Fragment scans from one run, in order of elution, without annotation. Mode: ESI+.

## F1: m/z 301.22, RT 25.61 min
strong (>30%): 173.176 255.114 283.173
medium (5-30%): 265.149 165.897 259.097
weak (<5%): 273.123 259.949 241.021 268.108 282.123 205.156 199.133 285.316

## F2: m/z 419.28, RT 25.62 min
strong (>30%): 293.170
medium (5-30%): 294.140 241.043 402.245 229.141 391.113 240.064 334.182 401.090 264.287 333.117 267.097 238.044 381.030

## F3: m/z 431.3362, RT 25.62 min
strong (>30%): 413.242
medium (5-30%): 385.143 371.975
weak (<5%): 407.280 362.734 136.897 318.242 349.222 414.281 386.066 360.149 230.784 375.150 412.683

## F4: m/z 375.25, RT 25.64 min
strong (>30%): 375.245 213.110 249.001 356.803
medium (5-30%): 225.106 259.913 361.220 317.215 215.133 343.234 337.892 263.060 187.217 319.155

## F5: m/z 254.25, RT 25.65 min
strong (>30%): 237.148 219.223
medium (5-30%): 198.128 163.182 156.151 236.126 151.109
weak (<5%): 135.099 212.980 114.125 111.070 122.979 128.029 149.117

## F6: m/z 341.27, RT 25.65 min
strong (>30%): 298.221 323.213 280.241 299.312 281.283 211.107
medium (5-30%): 263.314 305.227 245.205 307.226 228.195 313.239 273.079 338.721

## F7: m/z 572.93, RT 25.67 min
strong (>30%): 318.989 316.930
medium (5-30%): 317.946 555.279
weak (<5%): 490.951 359.912 379.061 377.097 527.452 459.559 530.417

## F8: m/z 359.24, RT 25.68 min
strong (>30%): 341.198 317.836 276.196 278.251
medium (5-30%): 316.966 340.178 209.225 260.150 211.162 185.092 250.190 263.203 200.207 318.919

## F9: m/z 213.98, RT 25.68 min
strong (>30%): 171.099 172.832
medium (5-30%): 195.006 185.112 94.990 170.147 172.101 93.930 198.166
weak (<5%): 196.139 88.095 158.147 136.826 149.078

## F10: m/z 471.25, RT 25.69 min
strong (>30%): 430.137 217.963 453.549
medium (5-30%): 435.030 452.393 384.349 425.088 333.134 291.916 281.301 416.423 347.285 271.150 220.001

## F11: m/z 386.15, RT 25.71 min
strong (>30%): 369.154
medium (5-30%): 340.145 344.268 198.958
weak (<5%): 287.110 240.007 352.086 345.233 343.056 256.838 353.024 354.438 342.255 350.178

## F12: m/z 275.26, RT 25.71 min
strong (>30%): 106.918 257.047 88.926
medium (5-30%): 168.988 213.041 215.108 167.848 246.160 159.058 258.104 232.935 146.131 205.242
weak (<5%): 157.933

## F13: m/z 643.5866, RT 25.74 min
strong (>30%): 561.613 613.709 603.340 636.930 476.144 353.239 557.362 361.203 605.280 626.528 607.417
medium (5-30%): 539.415 284.044 598.051

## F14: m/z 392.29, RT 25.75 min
strong (>30%): 148.938 149.967 279.992
medium (5-30%): 166.973 278.887 261.763 374.298 260.926 357.084 232.148 360.214 168.166 260.211 292.281

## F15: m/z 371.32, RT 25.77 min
strong (>30%): 259.027 146.891 128.922 240.871 329.077
medium (5-30%): 353.136 253.161 110.844 227.183 329.843 228.187 328.092 354.260 303.179

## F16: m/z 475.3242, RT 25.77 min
strong (>30%): 457.296 414.328 419.192 432.238
medium (5-30%): 433.098 308.059 363.108 394.228 415.357 458.381 456.449 429.428 430.137 296.051

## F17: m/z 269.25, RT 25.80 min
strong (>30%): 237.159 219.188
medium (5-30%): 106.939 251.218 148.928 155.025 199.196
weak (<5%): 194.976 187.084 171.048 213.240 185.044 123.099 227.957

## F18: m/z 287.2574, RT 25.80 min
strong (>30%): 269.276 229.034 241.234
medium (5-30%): 209.203 271.787 101.001 259.248 245.070 129.068 200.232 270.732 203.171 223.220 109.123

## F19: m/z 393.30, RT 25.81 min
strong (>30%): 281.240 375.098 149.072 269.005
medium (5-30%): 351.194 357.086 324.936 332.158 261.325 348.368 286.864 219.241 352.238 151.104

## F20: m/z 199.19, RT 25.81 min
strong (>30%): 181.108 143.133 96.967 157.131 107.015 110.997
medium (5-30%): 80.909 84.015 167.005 100.974 93.079 116.997 95.979 69.026

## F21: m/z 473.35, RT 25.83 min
strong (>30%): 431.165 413.243
medium (5-30%): 295.169 455.386 456.325
weak (<5%): 264.810 135.096 453.383 444.215 421.351 239.284 417.296 364.393 213.230

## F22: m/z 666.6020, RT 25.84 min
strong (>30%): 607.429
medium (5-30%): 608.327 547.210 598.673
weak (<5%): 579.091 632.390 575.350 295.235 611.007 446.484 548.417 421.164 620.900 391.290

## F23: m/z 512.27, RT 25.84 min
strong (>30%): 334.197 285.858 190.912 453.380 466.762 494.694
medium (5-30%): 488.341 470.901 433.679 278.068 345.395 357.389 452.472 495.429

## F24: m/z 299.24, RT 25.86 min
strong (>30%): 281.255 263.327 257.144 108.970 173.068
medium (5-30%): 245.301 125.070 225.012 133.123 200.019 217.088 157.179 238.853 143.023

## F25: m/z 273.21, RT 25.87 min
strong (>30%): 241.038 227.913 161.022 255.213
medium (5-30%): 142.866 199.062 245.153 258.166 259.193 228.807 213.041 256.134 218.052 230.948

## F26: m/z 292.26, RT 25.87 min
strong (>30%): 219.231
medium (5-30%): 224.080 274.073 222.251 237.049
weak (<5%): 250.036 251.200 226.975 154.180 274.974 264.034 212.137 231.142 251.967

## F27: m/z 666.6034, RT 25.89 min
strong (>30%): 607.378 606.307 547.352
medium (5-30%): 323.667 411.072 368.322 487.328 608.145 642.667 620.313 489.953 482.330 635.421 545.375

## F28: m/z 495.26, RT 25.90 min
strong (>30%): 383.085
medium (5-30%): 334.197 335.211 317.051 333.109 453.213 435.170
weak (<5%): 477.314 382.036 459.230 380.131 157.066 435.682 395.267

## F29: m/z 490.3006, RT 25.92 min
strong (>30%): 212.196 473.252
medium (5-30%): 170.045 213.144 475.570 391.065 455.307 472.108 297.847 408.354 473.975 471.554 406.219 367.322

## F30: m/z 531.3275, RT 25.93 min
strong (>30%): 513.309 512.377 464.024 503.253 495.204 463.119 283.745 467.199 473.216 210.181 372.738 488.432 335.414 462.340

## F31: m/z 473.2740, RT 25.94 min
strong (>30%): 295.126
medium (5-30%): 296.131 134.967 413.213 431.152
weak (<5%): 457.441 432.258 277.237 414.288 136.081

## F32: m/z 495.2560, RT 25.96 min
strong (>30%): 384.090 383.167 335.192 334.156
medium (5-30%): 454.093 318.178 477.395 415.163 336.133
weak (<5%): 436.226 435.296 157.111 407.485 317.084

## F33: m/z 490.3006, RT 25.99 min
strong (>30%): 473.245 423.017 212.939 474.282
medium (5-30%): 211.943 410.113 211.041 434.995 409.134 386.197 477.849 450.064 278.229 476.081

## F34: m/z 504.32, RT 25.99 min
strong (>30%): 473.063
medium (5-30%): 318.935 398.169 388.902 318.142 381.325
weak (<5%): 495.527 355.301 434.177 447.134 446.251 469.166 422.204 386.851

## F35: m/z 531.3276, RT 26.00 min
strong (>30%): 514.096 473.220 419.993 460.323 371.357 427.126 395.196 233.049 491.146 366.305
medium (5-30%): 472.422 490.514 478.198 414.833

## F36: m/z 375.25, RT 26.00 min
strong (>30%): 249.008 357.145 213.100 333.718 243.906 170.989
medium (5-30%): 294.110 276.146 225.152 250.096 303.084 354.834 358.226 332.347

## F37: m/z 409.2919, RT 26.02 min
strong (>30%): 297.063 281.179 391.326
medium (5-30%): 351.200 367.394 311.257 353.181 328.300 377.339 315.156 380.414 350.334 317.246 349.207

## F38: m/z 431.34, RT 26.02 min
strong (>30%): 413.282
medium (5-30%): 362.805 294.914 414.253 412.261
weak (<5%): 373.265 395.436 326.143 291.075 311.243 185.032 403.128 386.346 390.216

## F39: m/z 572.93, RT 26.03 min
strong (>30%): 318.951 316.882
medium (5-30%): 317.965 554.179 519.138
weak (<5%): 473.196 474.491 527.529 436.843 219.057 289.973

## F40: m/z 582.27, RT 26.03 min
strong (>30%): 521.300 522.185 421.130 244.009
medium (5-30%): 461.109 470.079 545.963 563.750 388.133 563.131 568.573 477.061 523.860 349.143

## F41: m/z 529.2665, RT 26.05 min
strong (>30%): 511.259 510.390 303.156
medium (5-30%): 362.185 471.486 285.186 461.371 271.246 447.329 413.655 493.400 249.081 370.750 194.866

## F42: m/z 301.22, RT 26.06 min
strong (>30%): 173.040 255.141 282.964
medium (5-30%): 242.259 158.954 285.971 199.241 265.222 260.223 145.054
weak (<5%): 172.061 282.088 258.063 287.287

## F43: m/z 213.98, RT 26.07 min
strong (>30%): 171.092 172.892
medium (5-30%): 194.969 169.949 171.991 185.190 185.990 158.003 196.217 167.166
weak (<5%): 179.037 198.151 94.069 95.021

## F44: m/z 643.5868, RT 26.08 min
strong (>30%): 607.190 626.406 608.490 585.424 446.448 460.123 605.119 614.732
medium (5-30%): 575.259 406.149 222.171 413.336 361.093 450.100

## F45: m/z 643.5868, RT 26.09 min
strong (>30%): 567.000 627.341 621.195 626.602 374.908 540.181 576.282 364.061 544.910 591.560 635.396 506.531
medium (5-30%): 616.786 584.390

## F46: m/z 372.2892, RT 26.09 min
strong (>30%): 327.254 146.926 354.211 259.066 260.057
medium (5-30%): 271.188 129.026 113.981 313.212 241.975 203.093 129.992 257.296 175.154

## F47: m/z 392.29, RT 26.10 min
strong (>30%): 148.933 149.986 166.956 230.103
medium (5-30%): 280.032 279.197 357.132 374.196 260.321 346.231 168.102 351.198 321.976 228.099

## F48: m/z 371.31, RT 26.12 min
strong (>30%): 259.051 128.889 147.020 240.924 329.027
medium (5-30%): 354.097 327.252 192.006 353.103 335.225 252.978 330.209 235.028 328.031

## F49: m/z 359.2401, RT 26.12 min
strong (>30%): 359.242 317.848 341.239
medium (5-30%): 278.208 317.033 239.003 309.099 115.089 319.057 316.179 263.239 231.249
weak (<5%): 233.114 314.149

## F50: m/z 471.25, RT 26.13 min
strong (>30%): 430.026 453.271 217.990
medium (5-30%): 447.917 435.433 454.330 414.296 286.174 393.179 339.215 370.290 429.450 328.840 289.308

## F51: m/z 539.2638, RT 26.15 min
strong (>30%): 253.140
medium (5-30%): 497.923 521.273 331.390 479.067 427.071 520.577 502.948 402.752 313.317 320.983 453.978 425.863 431.089

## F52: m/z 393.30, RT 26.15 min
strong (>30%): 281.142 375.197 378.214 149.990 346.966
medium (5-30%): 322.832 343.179 249.315 149.123 365.398 325.124 338.080 267.237 366.257

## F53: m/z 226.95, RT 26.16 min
strong (>30%): 158.878 209.112
medium (5-30%): 90.875 180.961 101.127 148.049 199.100 144.069
weak (<5%): 165.009 167.059 149.140 120.962 183.126 130.861

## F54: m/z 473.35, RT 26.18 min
strong (>30%): 413.256 295.156 431.293
medium (5-30%): 135.078 430.790 405.264 454.746 455.293
weak (<5%): 277.232 164.955 432.166 311.212 438.978 430.214

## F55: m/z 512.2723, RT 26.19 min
strong (>30%): 430.093 493.261 337.209 494.421 423.205 495.154 285.113 353.257 470.686 443.681 260.159 290.289 406.974
medium (5-30%): 425.471

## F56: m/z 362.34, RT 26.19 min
strong (>30%): 320.982 263.286 245.177 344.237 280.133 250.252 226.951
medium (5-30%): 248.216 345.105 252.297 305.307 264.215 348.013 268.182

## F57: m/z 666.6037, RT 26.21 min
strong (>30%): 607.511
medium (5-30%): 608.301 606.947 649.334 455.067 610.025 494.343 621.146 441.463 411.327 516.312 467.433 377.196 404.157

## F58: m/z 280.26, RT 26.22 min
strong (>30%): 263.137 245.231
medium (5-30%): 262.133 198.173
weak (<5%): 125.131 167.982 224.187 148.950 184.157 179.122 221.204 147.050 165.141 170.161

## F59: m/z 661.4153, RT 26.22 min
strong (>30%): 589.298 590.227 476.224
medium (5-30%): 548.299 543.409 462.221 502.520 377.305 534.521 643.261 544.712 634.328 601.340 617.262

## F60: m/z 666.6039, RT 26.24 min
strong (>30%): 606.322 607.376
medium (5-30%): 608.452 649.037 607.951 621.282 626.001 598.001 384.334 411.024 446.148 487.291 473.378 202.937

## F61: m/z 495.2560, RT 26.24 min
strong (>30%): 383.234
medium (5-30%): 453.121 334.126 317.222 333.135 435.397 477.024 464.681 477.578 463.223 453.692 335.088 459.050
weak (<5%): 374.217

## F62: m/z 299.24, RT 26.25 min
strong (>30%): 281.228 253.202 137.103 217.158 110.856 96.951 123.146 109.066
medium (5-30%): 94.923 121.047 253.963 229.204 179.151 203.089

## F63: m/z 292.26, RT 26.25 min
strong (>30%): 219.125
medium (5-30%): 224.147 251.098 222.221 275.345 277.144
weak (<5%): 137.960 247.050

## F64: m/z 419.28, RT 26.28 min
strong (>30%): 293.058
medium (5-30%): 382.990 401.174 251.116 294.215 391.318 337.049 349.232 374.090 402.287 333.373 250.082 359.407 243.048

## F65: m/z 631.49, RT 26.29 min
strong (>30%): 319.185 563.055 573.102 375.362
medium (5-30%): 571.178 283.889 593.494 532.419 613.225 396.081 526.969 498.472 294.920 504.438

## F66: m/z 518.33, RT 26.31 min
strong (>30%): 473.094
medium (5-30%): 500.258 474.356 440.013
weak (<5%): 391.298 350.294 460.312 404.166 501.486 400.412 221.274 222.101 397.433 148.059

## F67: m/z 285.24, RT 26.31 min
strong (>30%): 253.002
medium (5-30%): 217.000 271.033 267.128 235.129 243.859 270.056 243.219 257.088
weak (<5%): 134.135 239.062 109.084 229.236 153.000

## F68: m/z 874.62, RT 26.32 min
strong (>30%): 768.924 616.803 694.476 586.055 736.463 797.278 557.369 768.424 677.531 617.380 837.950
medium (5-30%): 695.546 477.833 751.417

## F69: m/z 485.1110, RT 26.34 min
strong (>30%): 274.242 467.249 307.041
medium (5-30%): 306.160 425.369 254.106 440.871 330.132 466.147 275.113 264.143 467.973 318.168 438.790

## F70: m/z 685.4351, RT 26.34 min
strong (>30%): 667.313 639.441 423.306 566.628 462.167 578.672 602.339 627.327 556.499 666.663
medium (5-30%): 638.409 623.224 357.163 668.000

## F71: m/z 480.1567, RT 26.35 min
strong (>30%): 461.333 367.141 461.989 261.018 411.138 368.070 397.305 295.264 463.204 419.297 398.269 462.499 421.305 301.361

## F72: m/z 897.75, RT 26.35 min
strong (>30%): 837.447 735.330 640.669 829.377 659.112 525.335
medium (5-30%): 879.382 703.053 614.307

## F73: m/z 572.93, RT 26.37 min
strong (>30%): 318.895 316.949
medium (5-30%): 555.248 554.401 317.925 411.869
weak (<5%): 526.196 472.996 411.027 503.462 542.546 437.280 436.738 279.345

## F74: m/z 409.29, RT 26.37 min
strong (>30%): 281.189
medium (5-30%): 297.137 391.237 364.378 373.362 323.904 291.347 367.983 323.293 355.075 381.416 377.290 343.309 349.183

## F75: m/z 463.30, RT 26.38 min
strong (>30%): 445.359 337.309 380.316 422.195 381.232 377.254 444.414
medium (5-30%): 427.210 310.166 338.146 197.202 407.255 283.330 360.056

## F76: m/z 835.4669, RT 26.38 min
strong (>30%): 609.597 399.086
medium (5-30%): 775.390 415.116 699.455 793.681 684.323 817.435 581.183 487.416 625.244 490.314 341.247 766.880

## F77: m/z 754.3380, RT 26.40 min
strong (>30%): 549.143 642.941
medium (5-30%): 694.226 642.440 693.336 446.438 634.355 685.589
weak (<5%): 707.833 497.365 715.905 466.557 696.715 672.387

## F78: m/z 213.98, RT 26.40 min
strong (>30%): 171.084
medium (5-30%): 172.871 172.118 158.034 170.139 119.048 153.129 195.076 196.170 185.118
weak (<5%): 152.122 199.005 93.983 157.035

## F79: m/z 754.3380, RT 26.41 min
strong (>30%): 549.840 550.340 549.091 695.483 694.852
medium (5-30%): 644.159 618.806 736.882 534.322 736.368 593.733 697.305 639.450 525.206

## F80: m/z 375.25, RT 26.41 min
strong (>30%): 212.943 208.095 209.198 357.270
medium (5-30%): 249.059 329.344 292.155 356.145 294.245 259.860 279.207 326.144 272.872 205.180

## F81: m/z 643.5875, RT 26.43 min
strong (>30%): 625.280 626.083 519.318 431.418 571.907 606.943
medium (5-30%): 261.958 622.746 484.745 575.154 549.086 209.073 371.254 483.480

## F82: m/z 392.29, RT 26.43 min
strong (>30%): 149.858 168.132 279.917 350.100 230.056 374.216 322.066 351.104 167.187
medium (5-30%): 278.092 310.373 360.016 301.342 260.749

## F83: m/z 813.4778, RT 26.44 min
strong (>30%): 753.423 587.405 511.256 635.279 695.548 395.229 767.974 649.396 697.731 614.563 643.484
medium (5-30%): 745.198 795.212 476.390

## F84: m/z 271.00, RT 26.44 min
strong (>30%): 225.908
medium (5-30%): 253.177 252.264 254.102
weak (<5%): 229.073 106.993 95.016 221.184 226.911 228.223 134.979 243.151 242.084 77.002

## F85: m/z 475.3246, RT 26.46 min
strong (>30%): 475.320
medium (5-30%): 457.278
weak (<5%): 432.264 433.328 458.368 414.172 431.468 419.177 415.163 394.239 296.229 415.677 429.230 362.340

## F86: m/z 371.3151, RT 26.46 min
strong (>30%): 258.926 146.841 128.839
medium (5-30%): 240.943 329.059 352.938 110.981 303.096 355.080 234.841 328.231 354.148
weak (<5%): 300.209 220.117

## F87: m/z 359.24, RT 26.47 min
strong (>30%): 317.892 276.178 278.297 341.380
medium (5-30%): 200.173 200.875 214.173 319.114 303.192 277.310 317.114 327.115 344.216 233.206

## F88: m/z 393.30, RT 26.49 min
strong (>30%): 375.200 281.134 333.236 325.336 149.005
medium (5-30%): 378.364 317.365 175.206 297.272 275.170 165.175 310.263 265.015 269.071

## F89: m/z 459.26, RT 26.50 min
strong (>30%): 441.158 279.052 391.178
medium (5-30%): 297.163 281.153 442.295 412.949 378.402 423.314 333.182 368.362 316.909 260.895 311.327

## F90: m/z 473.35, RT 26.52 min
strong (>30%): 431.169 413.447 295.118
medium (5-30%): 455.196 412.754
weak (<5%): 135.090 455.983 428.309 276.883 143.022 376.177 371.281 359.982 302.373

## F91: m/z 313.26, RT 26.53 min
strong (>30%): 295.131 123.102 137.034 94.967 272.157 200.976 121.029 161.041 96.958 135.094
medium (5-30%): 263.141 158.926 276.949 175.180

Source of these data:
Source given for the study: sea water
Acquired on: TSQ Vantage (Thermo Scientific)
Setting: coastal bay, surface water
Method: reverse phase LC, TSQ Vantage SRM, ESI
Material: surface seawater
Title: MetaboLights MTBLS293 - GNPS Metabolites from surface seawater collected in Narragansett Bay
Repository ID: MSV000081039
